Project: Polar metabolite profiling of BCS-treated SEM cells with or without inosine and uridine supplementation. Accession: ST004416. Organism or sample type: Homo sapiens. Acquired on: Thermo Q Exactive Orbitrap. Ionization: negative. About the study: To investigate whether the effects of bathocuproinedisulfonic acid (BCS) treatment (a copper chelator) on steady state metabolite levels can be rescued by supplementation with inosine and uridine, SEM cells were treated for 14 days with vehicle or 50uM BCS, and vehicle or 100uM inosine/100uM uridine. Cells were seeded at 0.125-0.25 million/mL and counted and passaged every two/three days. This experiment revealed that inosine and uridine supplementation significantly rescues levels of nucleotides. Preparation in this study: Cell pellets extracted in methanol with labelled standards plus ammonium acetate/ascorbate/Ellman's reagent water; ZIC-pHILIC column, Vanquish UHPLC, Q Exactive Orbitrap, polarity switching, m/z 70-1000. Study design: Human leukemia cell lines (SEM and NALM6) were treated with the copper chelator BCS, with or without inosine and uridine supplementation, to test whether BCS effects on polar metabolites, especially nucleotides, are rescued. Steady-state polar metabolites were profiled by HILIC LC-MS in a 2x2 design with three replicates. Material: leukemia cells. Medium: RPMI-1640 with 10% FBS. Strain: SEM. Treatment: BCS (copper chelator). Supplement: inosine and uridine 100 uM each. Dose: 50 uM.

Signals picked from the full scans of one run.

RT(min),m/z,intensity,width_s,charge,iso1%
10.41,137.026,1.4e5,68,-,-
10.41,197.003,1.4e5,12,-,-
10.41,232.041,1.1e5,12,-,-
10.41,146.019,9.7e4,14,-,-
10.43,309.992,1.0e5,6,-,-
10.43,417.042,8.2e4,13,-,-
10.45,128.037,1.4e6,18,1,7
10.45,112.989,6.8e5,7,-,-
10.45,96.960,3.5e5,29,-,-
10.45,379.008,1.3e5,7,-,-
10.45,399.042,1.2e5,23,-,-
10.45,185.113,1.1e5,61,-,-
10.47,297.883,1.5e5,26,-,-
10.47,291.036,1.2e5,15,-,-
10.47,227.202,1.1e5,86,-,-
10.47,171.140,1.1e5,58,-,-
10.49,372.003,2.2e5,15,-,-
10.49,363.068,2.1e5,44,-,-
10.49,365.085,1.0e5,13,-,-
10.49,193.009,9.7e4,71,-,-
10.49,200.987,8.4e4,8,-,-
10.51,177.031,3.0e5,86,-,-
10.51,260.992,1.3e5,9,-,-
10.51,139.005,1.1e5,15,-,-
10.51,139.024,9.5e4,56,-,-
10.51,153.994,8.2e4,7,-,-
10.53,135.019,2.8e5,20,-,-
10.53,422.786,2.4e5,6,-,-
10.53,143.109,1.5e5,87,-,-
10.53,135.049,1.5e5,21,-,-
10.53,221.031,1.3e5,14,-,-
10.53,201.041,9.6e4,13,-,-
10.53,115.041,9.4e4,58,-,-
10.53,505.083,8.8e4,14,-,-
10.55,341.073,1.1e6,16,1,17
10.55,263.041,2.1e5,18,-,-
10.55,467.048,1.9e5,13,-,-
10.55,357.970,1.4e5,12,-,-
10.55,114.021,1.3e5,93,-,-
10.55,130.016,9.9e4,29,-,-
10.55,140.000,9.2e4,19,-,-
10.55,453.994,9.0e4,27,-,-
10.57,310.988,3.1e5,56,-,-
10.57,285.073,2.7e5,14,-,-
10.57,539.069,2.3e5,18,-,-
10.57,299.041,1.3e5,13,-,-
10.57,175.033,1.2e5,59,-,-
10.57,148.995,1.1e5,78,-,-
10.57,129.057,1.1e5,58,-,-
10.57,332.062,8.8e4,15,-,-
10.57,357.047,7.9e4,15,-,-
10.57,156.031,7.8e4,9,-,-
10.57,433.062,7.8e4,15,-,-
10.57,407.063,5.3e4,11,-,-
10.57,90.028,4.4e4,13,-,-
10.59,451.073,2.8e5,19,-,-
10.59,259.984,2.1e5,114,-,-
10.59,557.081,1.9e5,36,-,-
10.59,151.039,8.8e4,15,-,-
10.59,92.027,8.3e4,14,-,-
10.59,309.992,7.6e4,13,-,-
10.61,135.027,6.5e5,20,-,-
10.61,81.046,1.1e5,94,-,-
10.61,197.997,1.0e5,42,-,-
10.61,555.065,8.9e4,29,-,-
10.61,80.012,4.7e4,8,-,-
10.63,235.046,5.8e5,18,1,11
10.63,422.791,1.7e5,18,-,-
10.63,368.977,1.5e5,15,-,-
10.63,421.042,1.1e5,35,-,-
10.63,145.052,1.1e5,16,-,-
10.63,295.031,1.0e5,14,-,-
10.63,123.903,8.2e4,8,-,-
10.63,161.037,7.4e4,21,-,-
10.63,194.997,7.1e4,8,-,-
10.63,126.987,6.6e4,16,-,-
10.65,112.989,7.6e5,52,-,-
10.65,263.021,3.1e5,18,-,-
10.65,261.948,2.5e5,19,-,-
10.65,152.037,1.4e5,80,-,-
10.65,458.902,1.1e5,28,-,-
10.65,379.007,1.0e5,27,-,-
10.65,244.971,9.7e4,28,-,-
10.65,82.030,8.0e4,86,-,-
10.65,212.974,7.7e4,26,-,-
10.65,302.052,6.7e4,7,-,-
10.65,144.032,6.7e4,14,-,-
10.67,334.010,1.7e6,13,-,-
10.67,303.083,8.7e5,14,1,15
10.67,100.040,2.3e5,42,-,-
10.67,319.012,1.6e5,13,-,-
10.67,213.041,1.0e5,12,-,-
10.67,262.025,9.5e4,11,-,-
10.67,181.015,7.9e4,8,-,-
10.67,385.008,7.6e4,12,-,-
10.67,496.047,7.4e4,24,-,-
10.67,171.067,7.2e4,18,-,-
10.69,87.009,8.7e5,15,-,-
10.69,72.993,3.8e5,18,-,-
10.69,541.085,2.6e5,28,-,-
10.69,303.016,1.5e5,7,-,-
10.69,177.041,1.4e5,29,-,-
10.69,246.990,1.3e5,13,-,-
10.69,276.987,1.1e5,35,-,-
10.69,533.086,9.5e4,11,-,-
10.69,382.965,8.6e4,5,-,-
10.69,290.020,8.2e4,11,-,-
10.69,465.070,7.9e4,12,-,-
10.69,171.008,7.3e4,12,-,-
10.69,105.509,4.8e4,11,-,-
10.71,275.041,3.2e5,26,-,-
10.71,149.010,2.1e5,16,-,-
10.71,291.016,2.0e5,19,-,-
10.71,87.020,1.1e5,28,-,-
10.71,445.004,9.7e4,12,-,-
10.71,491.048,9.7e4,13,-,-
10.71,113.037,5.5e4,8,-,-
10.73,274.003,8.4e4,73,-,-
10.75,99.009,1.0e6,27,-,-
10.75,277.057,2.9e5,18,-,-
10.75,295.885,2.0e5,33,-,-
10.75,109.042,1.8e5,94,-,-
10.75,184.987,1.7e5,18,-,-
10.75,174.042,1.3e5,74,-,-
10.75,474.975,8.7e4,9,-,-
10.75,249.062,8.6e4,18,-,-
10.75,230.000,8.1e4,23,-,-
10.75,311.062,7.0e4,20,-,-
10.76,128.037,1.2e6,320,-,-
10.76,265.056,3.9e5,15,-,-
10.76,402.011,3.9e5,19,-,-
10.76,525.053,2.3e5,15,-,-
10.76,465.088,1.5e5,28,-,-
10.76,449.038,1.3e5,28,-,-
10.76,94.993,5.1e4,15,-,-
10.78,334.047,1.4e6,19,-,-
10.78,365.035,3.7e5,19,-,-
10.78,667.024,2.2e5,25,-,-
10.78,343.031,1.6e5,18,-,-
10.78,395.064,1.3e5,16,-,-
10.78,136.037,1.3e5,13,-,-
10.78,175.018,1.2e5,15,-,-
10.78,111.021,8.3e4,23,-,-
10.78,236.998,6.2e4,8,-,-
10.78,524.058,6.2e4,9,-,-
10.80,239.004,2.8e5,43,-,-
10.80,201.005,9.6e4,21,-,-
10.80,231.051,7.3e4,14,-,-
10.80,380.091,6.4e4,8,-,-
10.82,404.028,2.6e5,21,-,-
10.82,427.073,1.5e5,37,-,-
10.82,291.053,1.1e5,18,-,-
10.82,99.020,7.7e4,39,-,-
10.82,603.990,7.7e4,23,-,-
10.82,395.083,7.5e4,9,-,-
10.82,100.012,6.1e4,12,-,-
10.82,273.061,5.9e4,5,-,-
10.82,455.085,5.4e4,7,-,-
10.82,439.072,5.1e4,11,-,-
10.84,483.043,1.0e6,13,1,19
10.84,285.025,3.1e5,18,-,-
10.84,578.960,1.9e5,14,-,-
10.84,168.982,1.7e5,14,-,-
10.84,188.021,1.1e5,20,-,-
10.84,313.020,1.1e5,18,-,-
10.84,522.078,1.0e5,50,-,-
10.84,288.975,1.0e5,9,-,-
10.84,181.993,9.6e4,35,-,-
10.84,273.025,8.8e4,8,-,-
10.84,479.085,7.8e4,22,-,-
10.84,929.303,7.4e4,9,-,-
10.84,146.019,7.3e4,37,-,-
10.84,171.989,6.2e4,21,-,-
10.86,523.074,3.3e5,60,-,-
10.86,135.074,2.8e5,8,-,-
10.86,482.047,2.8e5,13,-,-
10.86,268.039,2.5e5,18,-,-
10.86,440.998,2.3e5,13,-,-
10.86,477.069,2.1e5,40,-,-
10.86,441.069,1.5e5,16,-,-
10.86,128.000,1.5e5,56,-,-
10.86,178.993,1.5e5,52,-,-
10.86,421.007,1.1e5,16,-,-
10.86,326.964,9.6e4,41,-,-
10.86,93.035,9.0e4,66,-,-
10.86,537.054,7.8e4,18,-,-
10.86,257.030,7.1e4,20,-,-
10.86,181.015,6.7e4,8,-,-
10.86,163.075,5.6e4,8,-,-
10.86,427.958,4.5e4,9,-,-
10.88,304.982,7.9e5,38,-,-
10.88,495.043,3.7e5,14,-,-
10.88,439.034,3.1e5,14,-,-
10.88,170.011,1.8e5,20,-,-
10.88,353.053,1.7e5,13,-,-
10.88,337.022,1.7e5,16,-,-
10.88,467.085,1.2e5,30,-,-
10.88,669.040,7.3e4,9,-,-
10.88,144.032,6.9e4,11,-,-
10.88,454.091,6.7e4,20,-,-
